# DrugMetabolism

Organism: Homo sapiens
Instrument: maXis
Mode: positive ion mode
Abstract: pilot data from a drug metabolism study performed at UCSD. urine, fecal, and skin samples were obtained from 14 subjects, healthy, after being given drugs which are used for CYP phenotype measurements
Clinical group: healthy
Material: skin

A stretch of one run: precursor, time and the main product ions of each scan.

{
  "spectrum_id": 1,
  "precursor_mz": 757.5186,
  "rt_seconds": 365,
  "x": [117.0876, 137.0932, 159.1320, 175.1121, 176.1355, 186.1286, 215.1423, 233.1819, 243.1604, 244.1747, 273.1819, 331.2275, 337.0985, 360.2580, 371.2505, 389.2420, 554.8767, 563.3837, 621.4080, 731.3260, 737.4969, 753.5486, 754.5281, 755.0386, 755.5555, 755.6005, 756.0120, 757.5175],
  "i": [0.023, 0.008, 0.007, 0.013, 0.009, 0.017, 0.021, 0.008, 0.007, 0.013, 0.009, 0.008, 0.011, 0.009, 0.009, 0.013, 0.008, 0.013, 0.018, 0.007, 0.009, 0.007, 0.010, 0.038, 0.022, 0.021, 0.016, 1.000]
}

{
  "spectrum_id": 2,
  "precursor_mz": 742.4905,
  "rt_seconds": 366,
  "x": [81.0244, 87.0423, 99.0764, 115.0716, 117.0870, 157.1001, 175.1324, 185.1163, 186.1215, 215.1433, 244.1682, 273.1849, 291.2153, 302.2062, 302.7082, 325.2166, 331.2162, 389.2560, 429.3745, 447.2986, 505.3244, 563.3764, 621.4177, 679.4541, 719.5091, 737.4954, 739.5603, 742.4971],
  "i": [0.123, 0.186, 0.112, 0.217, 0.191, 0.132, 0.256, 0.471, 0.435, 0.339, 0.386, 0.296, 0.128, 0.191, 0.125, 0.110, 0.188, 0.245, 0.486, 0.153, 0.208, 0.211, 0.235, 0.215, 0.121, 0.179, 0.130, 1.000]
}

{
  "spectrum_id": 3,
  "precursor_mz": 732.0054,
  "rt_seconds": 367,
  "x": [87.0350, 99.0770, 101.0922, 108.0825, 117.0867, 118.0896, 137.1022, 157.1203, 166.1231, 175.1284, 186.1217, 195.1505, 200.1234, 203.1198, 204.1579, 205.1545, 215.1504, 233.1736, 259.8502, 262.1921, 287.1891, 287.6877, 291.2184, 309.2321, 316.7036, 331.2249, 359.2132, 728.5673],
  "i": [0.173, 0.329, 0.304, 0.470, 1.000, 0.161, 0.322, 0.200, 0.287, 0.540, 0.126, 0.153, 0.203, 0.129, 0.196, 0.153, 0.183, 0.564, 0.116, 0.230, 0.186, 0.134, 0.126, 0.146, 0.146, 0.183, 0.119, 0.176]
}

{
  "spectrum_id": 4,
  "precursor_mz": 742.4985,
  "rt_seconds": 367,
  "x": [81.0275, 99.0796, 117.0871, 157.1220, 175.1237, 185.1192, 186.1235, 215.1429, 233.1714, 244.1603, 271.2159, 273.1891, 331.2066, 331.2285, 387.2263, 429.3724, 447.2911, 448.2920, 563.3790, 621.4148, 622.4325, 679.4611, 737.4952, 738.5059, 739.5724, 740.0195, 740.5762, 742.4940],
  "i": [0.158, 0.109, 0.305, 0.152, 0.134, 0.131, 0.094, 0.216, 0.188, 0.097, 0.112, 0.146, 0.081, 0.122, 0.105, 0.295, 0.246, 0.106, 0.160, 0.166, 0.094, 0.161, 0.105, 0.091, 0.258, 0.099, 0.220, 1.000]
}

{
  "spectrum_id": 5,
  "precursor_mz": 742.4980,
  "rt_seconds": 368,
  "x": [99.0744, 115.0693, 149.0395, 157.1086, 175.1273, 186.1257, 215.1428, 233.1712, 235.1620, 255.1375, 273.1867, 291.2163, 302.2067, 325.2379, 329.2105, 429.3682, 430.3732, 445.2783, 447.2958, 505.3305, 561.3546, 619.4011, 621.4199, 719.9915, 737.5038, 739.5677, 740.0157, 742.4958],
  "i": [0.053, 0.087, 0.052, 0.055, 0.082, 0.136, 0.061, 0.044, 0.046, 0.044, 0.059, 0.045, 0.088, 0.048, 0.045, 0.090, 0.079, 0.089, 0.083, 0.056, 0.048, 0.067, 0.081, 0.053, 0.072, 0.117, 0.070, 1.000]
}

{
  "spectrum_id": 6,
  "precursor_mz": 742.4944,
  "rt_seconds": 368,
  "x": [101.0909, 117.0866, 157.1181, 173.1158, 175.1350, 183.1239, 215.1426, 229.1350, 233.1770, 240.0900, 244.1719, 273.1862, 308.2138, 337.1084, 350.7615, 371.2518, 429.3732, 433.3065, 447.2871, 458.3345, 467.8131, 503.3246, 700.2370, 738.5386, 739.5802, 739.9035, 740.5189, 742.4962],
  "i": [0.060, 0.121, 0.065, 0.057, 0.086, 0.069, 0.084, 0.060, 0.089, 0.079, 0.060, 0.099, 0.057, 0.070, 0.059, 0.076, 0.077, 0.096, 0.077, 0.070, 0.065, 0.060, 0.059, 0.074, 0.158, 0.059, 0.062, 1.000]
}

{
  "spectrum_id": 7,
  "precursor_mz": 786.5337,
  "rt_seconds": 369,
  "x": [117.0866, 159.1393, 185.1185, 186.1208, 244.1572, 294.1911, 337.0992, 349.2556, 364.2238, 365.1359, 366.1365, 466.8769, 471.3094, 473.3156, 563.3684, 621.4386, 627.8129, 671.4996, 782.5803, 783.4512, 783.5441, 783.6110, 783.8770, 784.0706, 784.2009, 784.5490, 784.6927, 786.5418],
  "i": [0.078, 0.119, 0.084, 0.084, 0.089, 0.082, 0.146, 0.121, 0.073, 0.329, 0.132, 0.075, 0.258, 0.071, 0.094, 0.082, 0.084, 0.080, 0.103, 0.100, 0.669, 0.231, 1.000, 0.078, 0.448, 0.450, 0.089, 0.868]
}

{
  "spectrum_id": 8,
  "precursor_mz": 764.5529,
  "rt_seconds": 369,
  "x": [99.0760, 101.0899, 108.0819, 115.0702, 117.0862, 118.0927, 137.1035, 157.1177, 166.1259, 175.1306, 176.1338, 204.1515, 215.1487, 228.1350, 233.1714, 261.1788, 262.1971, 271.1896, 291.2147, 337.1042, 349.2672, 350.2565, 421.2305, 425.3128, 447.2919, 542.3850, 621.4081, 761.5943],
  "i": [0.225, 0.149, 0.409, 0.205, 1.000, 0.106, 0.336, 0.166, 0.462, 0.648, 0.168, 0.122, 0.117, 0.106, 0.604, 0.115, 0.175, 0.161, 0.451, 0.133, 0.110, 0.110, 0.136, 0.133, 0.126, 0.159, 0.124, 0.110]
}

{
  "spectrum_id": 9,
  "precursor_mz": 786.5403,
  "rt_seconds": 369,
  "x": [115.0724, 117.0849, 166.1234, 175.1302, 186.1204, 215.1478, 226.1645, 233.1803, 309.2381, 337.1010, 365.1371, 447.3004, 469.3238, 539.2172, 699.4623, 776.4709, 778.6191, 783.5376, 783.6295, 783.8732, 783.9244, 784.0334, 784.2026, 784.3655, 784.5405, 784.7853, 784.8693, 786.5338],
  "i": [0.068, 0.073, 0.053, 0.089, 0.050, 0.094, 0.065, 0.050, 0.082, 0.132, 0.152, 0.061, 0.058, 0.052, 0.052, 0.069, 0.077, 0.632, 0.094, 0.437, 0.110, 0.056, 0.498, 0.053, 0.437, 0.060, 0.160, 1.000]
}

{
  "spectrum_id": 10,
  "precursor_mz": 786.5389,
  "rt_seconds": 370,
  "x": [109.0718, 109.0986, 115.0726, 175.1332, 228.8182, 233.1731, 244.1597, 275.1949, 338.1140, 349.2594, 365.1371, 366.1397, 445.2250, 471.2740, 471.3195, 471.3444, 485.3673, 497.3179, 779.6826, 783.1879, 783.5353, 783.8708, 784.0560, 784.2094, 784.4503, 784.5408, 784.8760, 786.5391],
  "i": [0.021, 0.026, 0.038, 0.043, 0.027, 0.053, 0.021, 0.023, 0.032, 0.026, 0.173, 0.022, 0.044, 0.021, 0.034, 0.030, 0.027, 0.021, 0.027, 0.032, 0.271, 0.363, 0.083, 0.157, 0.024, 0.159, 0.110, 1.000]
}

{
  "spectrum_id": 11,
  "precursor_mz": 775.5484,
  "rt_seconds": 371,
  "x": [81.0268, 87.0400, 99.0781, 101.0914, 115.0693, 117.0858, 157.1013, 175.1298, 186.1225, 215.1494, 233.1755, 244.1631, 272.1767, 273.1868, 291.2148, 302.2057, 302.7089, 337.1087, 360.2486, 389.2542, 445.2741, 447.2905, 467.3106, 505.3375, 563.3765, 621.4207, 679.4567, 737.5002],
  "i": [0.290, 0.181, 0.194, 0.183, 0.307, 0.473, 0.196, 0.425, 0.375, 0.353, 0.542, 1.000, 0.181, 0.566, 0.209, 0.335, 0.196, 0.266, 0.366, 0.305, 0.227, 0.427, 0.203, 0.250, 0.429, 0.261, 0.248, 0.185]
}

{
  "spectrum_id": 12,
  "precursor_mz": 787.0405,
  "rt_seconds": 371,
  "x": [99.0757, 101.0897, 213.1471, 233.1740, 273.1270, 302.2050, 312.2210, 317.9053, 331.2070, 337.1002, 365.1362, 447.2984, 467.8138, 487.3210, 563.3771, 621.4205, 737.4960, 776.9723, 783.5483, 783.5828, 783.8714, 784.2020, 784.5381, 784.6006, 784.8593, 785.0671, 785.5280, 787.0417],
  "i": [0.042, 0.023, 0.020, 0.035, 0.018, 0.031, 0.018, 0.019, 0.018, 0.022, 0.052, 0.024, 0.018, 0.020, 0.019, 0.025, 0.023, 0.020, 0.042, 0.047, 0.235, 0.123, 0.129, 0.030, 0.020, 0.027, 0.168, 1.000]
}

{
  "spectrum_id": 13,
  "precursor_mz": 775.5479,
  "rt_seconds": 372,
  "x": [81.0247, 99.0755, 115.0722, 117.0871, 157.1006, 157.1204, 175.1312, 185.1147, 186.1214, 214.1397, 215.1453, 233.1752, 243.1598, 244.1647, 255.1557, 273.1858, 302.2101, 331.2285, 337.1057, 389.2554, 447.2973, 505.3334, 561.3575, 563.3704, 621.4177, 679.4538, 680.4710, 737.4971],
  "i": [0.255, 0.319, 0.213, 0.311, 0.296, 0.406, 0.351, 0.223, 0.649, 0.174, 0.586, 0.282, 0.177, 0.707, 0.151, 1.000, 0.639, 0.219, 0.174, 0.283, 0.266, 0.278, 0.152, 0.206, 0.278, 0.191, 0.200, 0.168]
}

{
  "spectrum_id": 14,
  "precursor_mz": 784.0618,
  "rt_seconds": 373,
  "x": [115.0705, 166.1336, 175.1310, 217.1049, 233.1726, 244.1624, 247.8345, 267.8417, 291.2148, 302.2144, 302.7095, 321.2068, 331.2238, 332.2350, 365.1364, 563.3762, 613.4725, 620.9219, 621.4399, 679.4565, 730.3040, 737.4934, 738.5087, 776.0605, 780.5665, 781.1831, 782.5400],
  "i": [0.438, 0.562, 1.000, 0.575, 0.775, 0.612, 0.462, 0.475, 0.562, 0.875, 0.787, 0.475, 0.587, 0.700, 0.537, 0.662, 0.438, 0.425, 0.600, 0.562, 0.450, 0.462, 0.462, 0.712, 0.438, 0.438, 0.500]
}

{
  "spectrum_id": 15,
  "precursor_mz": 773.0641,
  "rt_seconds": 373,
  "x": [81.0262, 99.0768, 101.0913, 115.0711, 117.0872, 157.0997, 166.1306, 175.1333, 185.1135, 186.1232, 206.1396, 215.1442, 244.1652, 273.1859, 302.2049, 331.2330, 389.2505, 445.2748, 447.2974, 505.3379, 563.3777, 621.4131, 679.4600, 680.4597, 737.5001, 738.5064, 769.6738, 771.5156],
  "i": [0.284, 0.279, 0.249, 0.375, 0.605, 0.437, 0.169, 0.307, 0.355, 0.782, 0.163, 1.000, 0.721, 0.487, 0.691, 0.346, 0.346, 0.316, 0.446, 0.677, 0.517, 0.298, 0.526, 0.206, 0.476, 0.174, 0.288, 0.330]
}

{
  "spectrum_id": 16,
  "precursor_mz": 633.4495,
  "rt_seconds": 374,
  "x": [83.0497, 95.0440, 117.0847, 152.1395, 157.9830, 166.1311, 183.0993, 199.0939, 204.1833, 211.0930, 268.8688, 279.1948, 283.0493, 283.2555, 284.2815, 337.1040, 338.2951, 365.1303, 382.2266, 398.2637, 441.2390, 461.2467, 613.2381, 621.7169, 630.5061, 630.8698, 631.4639, 633.4543],
  "i": [0.067, 0.075, 0.097, 0.058, 0.072, 0.111, 0.069, 0.106, 0.067, 0.136, 0.064, 0.064, 0.061, 0.069, 0.064, 0.075, 0.072, 0.097, 0.064, 0.067, 0.072, 0.064, 0.075, 0.064, 0.075, 0.086, 0.164, 1.000]
}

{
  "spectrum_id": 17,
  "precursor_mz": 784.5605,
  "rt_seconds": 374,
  "x": [117.0895, 127.0922, 137.1057, 138.1113, 157.0995, 175.1322, 186.1234, 215.1463, 233.1810, 244.1672, 247.8450, 273.1927, 337.1023, 359.0595, 365.1354, 389.2593, 447.2892, 466.7990, 505.3202, 563.3897, 621.4150, 739.5302, 759.1636, 762.2380, 768.3909, 781.4407, 781.5811, 781.6229],
  "i": [0.535, 0.287, 0.271, 0.302, 0.636, 0.295, 0.993, 0.256, 0.295, 0.582, 0.271, 0.465, 0.318, 0.264, 0.605, 1.000, 0.326, 0.264, 0.403, 0.295, 0.745, 0.287, 0.279, 0.279, 0.271, 0.310, 0.357, 0.426]
}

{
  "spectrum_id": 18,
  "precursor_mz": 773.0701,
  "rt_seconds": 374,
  "x": [81.0245, 87.0401, 99.0752, 101.0924, 115.0712, 117.0869, 157.1002, 157.1175, 175.1305, 185.1170, 186.1236, 215.1418, 244.1645, 273.1863, 302.2054, 331.2271, 360.2494, 389.2501, 447.2973, 448.2992, 503.3190, 505.3353, 563.3810, 621.4218, 679.4555, 737.5047, 770.6727, 771.5141],
  "i": [0.187, 0.171, 0.194, 0.392, 0.429, 0.507, 0.359, 0.334, 0.408, 0.309, 0.760, 0.643, 0.769, 0.625, 0.168, 0.242, 0.236, 0.427, 0.620, 0.326, 0.245, 0.600, 0.362, 0.237, 0.497, 0.251, 0.197, 1.000]
}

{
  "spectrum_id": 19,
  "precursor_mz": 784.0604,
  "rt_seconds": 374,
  "x": [99.0813, 117.0843, 175.1311, 185.1153, 186.1161, 215.1411, 223.1445, 233.1736, 302.7080, 313.1979, 337.0971, 365.1380, 383.2690, 389.2450, 423.0302, 447.2650, 497.2772, 505.3387, 525.3535, 563.3742, 621.4124, 679.4576, 737.4840, 781.1844, 781.5878, 781.8916, 784.0612],
  "i": [0.189, 0.267, 0.424, 0.277, 0.291, 0.387, 0.171, 0.341, 0.189, 0.194, 0.166, 0.217, 0.175, 0.171, 0.180, 0.175, 0.166, 0.175, 0.166, 0.194, 0.309, 0.258, 0.254, 0.212, 0.318, 0.258, 1.000]
}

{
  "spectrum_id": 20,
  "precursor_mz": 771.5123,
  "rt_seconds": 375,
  "x": [87.0394, 99.0751, 101.0898, 108.0807, 115.0719, 117.0887, 137.1035, 157.0989, 157.1198, 175.1294, 185.1157, 186.1225, 215.1441, 233.1702, 244.1641, 273.1868, 302.2106, 360.2533, 389.2528, 447.2888, 505.3349, 561.3648, 563.3705, 621.4218, 622.4232, 737.4973, 769.6765, 771.5145],
  "i": [0.288, 0.312, 0.288, 0.152, 0.191, 0.321, 0.143, 0.266, 0.152, 0.468, 0.251, 0.415, 0.362, 0.227, 0.365, 0.222, 0.247, 0.176, 0.331, 0.260, 0.270, 0.185, 0.276, 0.284, 0.164, 0.198, 0.272, 1.000]
}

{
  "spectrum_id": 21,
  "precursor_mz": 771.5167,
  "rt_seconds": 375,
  "x": [81.0250, 99.0756, 101.0932, 115.0720, 117.0862, 157.1208, 175.1329, 185.1134, 186.1226, 215.1444, 233.1742, 235.1645, 243.1545, 244.1675, 264.1827, 273.1865, 302.2062, 331.2315, 389.2512, 445.2802, 447.2939, 503.3148, 505.3341, 563.3701, 621.4130, 735.4872, 769.6686, 771.5168],
  "i": [0.167, 0.325, 0.139, 0.176, 0.340, 0.345, 0.387, 0.127, 0.750, 0.270, 0.217, 0.205, 0.139, 0.492, 0.126, 0.440, 0.274, 0.203, 0.224, 0.146, 0.267, 0.129, 0.214, 0.253, 0.212, 0.145, 0.269, 1.000]
}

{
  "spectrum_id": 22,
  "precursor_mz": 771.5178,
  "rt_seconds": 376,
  "x": [81.0255, 99.0765, 101.0908, 108.0813, 115.0717, 117.0870, 157.0993, 166.1260, 175.1271, 185.1118, 186.1224, 215.1441, 233.1736, 243.1559, 244.1658, 272.1743, 273.1861, 302.2061, 389.2553, 447.2937, 505.3388, 563.3728, 621.4214, 679.4673, 737.5010, 769.0325, 769.6694, 771.5157],
  "i": [0.114, 0.181, 0.111, 0.182, 0.119, 0.337, 0.154, 0.147, 0.143, 0.167, 0.400, 0.195, 0.207, 0.086, 0.239, 0.122, 0.223, 0.151, 0.114, 0.110, 0.170, 0.120, 0.104, 0.141, 0.151, 0.109, 0.113, 1.000]
}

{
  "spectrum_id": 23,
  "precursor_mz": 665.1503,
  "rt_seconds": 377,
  "x": [87.0401, 99.0760, 108.0796, 115.0719, 117.0879, 137.1037, 157.1189, 166.1186, 175.1340, 178.1416, 199.2023, 225.1718, 233.1751, 248.9248, 252.2028, 291.2178, 350.2750, 351.1246, 365.1342, 367.2605, 439.2012, 443.2912, 483.3497, 541.3887, 551.3283, 608.3980, 644.6408, 663.4590],
  "i": [0.169, 0.116, 0.219, 0.229, 1.000, 0.860, 0.123, 0.146, 0.372, 0.130, 0.123, 0.196, 0.501, 0.126, 0.133, 0.196, 0.153, 0.123, 0.173, 0.110, 0.113, 0.110, 0.140, 0.136, 0.176, 0.159, 0.126, 0.595]
}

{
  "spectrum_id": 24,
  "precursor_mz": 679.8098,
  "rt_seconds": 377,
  "x": [273.1825, 291.2231, 337.1027, 338.1115, 365.1372, 366.1393, 367.1469],
  "i": [0.032, 0.050, 0.445, 0.092, 1.000, 0.236, 0.034]
}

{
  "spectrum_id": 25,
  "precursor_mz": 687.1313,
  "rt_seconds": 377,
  "x": [108.0842, 117.0875, 136.1183, 137.1038, 157.1053, 215.1454, 234.1299, 241.1399, 248.1622, 279.1909, 296.0652, 302.3070, 387.2318, 411.3631, 412.3681, 506.3433, 525.3369, 538.4875, 643.3080, 649.1584, 650.2721, 666.6476, 683.4914, 683.5314, 684.6605, 685.1508, 685.4349, 687.1281],
  "i": [0.129, 0.098, 0.073, 0.173, 0.115, 0.106, 0.101, 0.089, 0.103, 0.092, 0.078, 0.075, 0.117, 0.089, 0.081, 0.081, 0.078, 0.078, 0.101, 0.081, 0.089, 0.120, 0.115, 0.140, 0.081, 0.084, 0.249, 1.000]
}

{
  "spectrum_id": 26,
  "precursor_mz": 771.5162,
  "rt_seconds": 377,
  "x": [87.0382, 99.0776, 101.0903, 108.0817, 115.0716, 117.0880, 137.1013, 157.1148, 166.1253, 175.1319, 186.1247, 215.1468, 224.1721, 244.1663, 273.1935, 302.2069, 337.1040, 360.2594, 371.2371, 487.3202, 496.3284, 505.3279, 563.3873, 738.5095, 769.4343, 769.5941, 769.6663, 771.5170],
  "i": [0.117, 0.135, 0.099, 0.128, 0.102, 0.169, 0.067, 0.081, 0.086, 0.236, 0.080, 0.111, 0.083, 0.338, 0.068, 0.088, 0.164, 0.063, 0.067, 0.104, 0.075, 0.143, 0.102, 0.067, 0.070, 0.094, 0.271, 1.000]
}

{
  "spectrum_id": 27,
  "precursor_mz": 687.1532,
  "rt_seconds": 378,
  "x": [99.1110, 115.0715, 166.1256, 172.9895, 203.0946, 231.1442, 257.0066, 262.1340, 271.1162, 282.2834, 290.1593, 313.2963, 423.3755, 446.2573, 456.8204, 523.2837, 526.4507, 554.3692, 584.9797, 611.4193, 646.6440, 665.2164, 667.5250, 680.4908, 680.8453, 684.6804, 685.4404, 685.5430],
  "i": [0.208, 0.253, 0.197, 0.140, 0.146, 0.140, 0.163, 0.169, 0.225, 0.258, 0.174, 0.197, 0.152, 0.146, 0.180, 0.191, 0.152, 0.303, 0.236, 0.152, 0.157, 0.146, 0.140, 0.191, 0.163, 0.202, 1.000, 0.202]
}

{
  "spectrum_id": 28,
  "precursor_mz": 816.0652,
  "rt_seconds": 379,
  "x": [99.0793, 117.0891, 175.1272, 197.1116, 233.1724, 244.1623, 252.1691, 277.1308, 291.2205, 302.2022, 325.2171, 327.1719, 337.1057, 338.1112, 341.2136, 355.0612, 361.2479, 448.3201, 559.2769, 563.3973, 585.3729, 728.4969, 795.5081, 812.6856, 813.0439, 813.6046, 814.5538, 816.0625],
  "i": [0.063, 0.134, 0.049, 0.068, 0.088, 0.066, 0.076, 0.057, 0.087, 0.049, 0.096, 0.079, 0.178, 0.069, 0.050, 0.055, 0.063, 0.069, 0.060, 0.054, 0.057, 0.091, 0.057, 0.074, 0.068, 0.091, 0.355, 1.000]
}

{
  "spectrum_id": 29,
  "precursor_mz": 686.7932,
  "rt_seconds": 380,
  "x": [102.0559, 156.0351, 175.1318, 177.1173, 191.1857, 197.1116, 229.0201, 282.2841, 283.2697, 285.0171, 286.8618, 302.2103, 329.1758, 337.1057, 357.2015, 369.1626, 416.2475, 467.3246, 485.3893, 541.2881, 577.9963, 583.3746, 625.4011, 667.6257, 672.3601, 679.4629, 684.5607, 686.7952],
  "i": [0.192, 0.178, 0.183, 0.132, 0.151, 0.123, 0.119, 0.110, 0.192, 0.114, 0.119, 0.110, 0.137, 0.123, 0.142, 0.119, 0.114, 0.160, 0.173, 0.137, 0.110, 0.110, 0.137, 0.114, 0.123, 0.196, 0.132, 1.000]
}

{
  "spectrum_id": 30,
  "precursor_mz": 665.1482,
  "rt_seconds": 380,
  "x": [87.0381, 99.0784, 101.0928, 108.0801, 115.0717, 117.0871, 118.0891, 157.1220, 159.1398, 175.1297, 177.1358, 204.1610, 233.1698, 259.0698, 291.2148, 308.0953, 349.2583, 365.1387, 383.1403, 439.2047, 495.2665, 496.2731, 551.3257, 552.3302, 607.3872, 608.3953, 663.4498, 663.5911],
  "i": [0.170, 0.098, 0.135, 0.234, 0.236, 0.266, 0.083, 0.083, 0.083, 0.314, 0.087, 0.122, 0.181, 0.100, 0.100, 0.083, 0.096, 0.118, 0.116, 0.148, 0.974, 0.408, 0.742, 0.314, 0.657, 0.238, 1.000, 0.155]
}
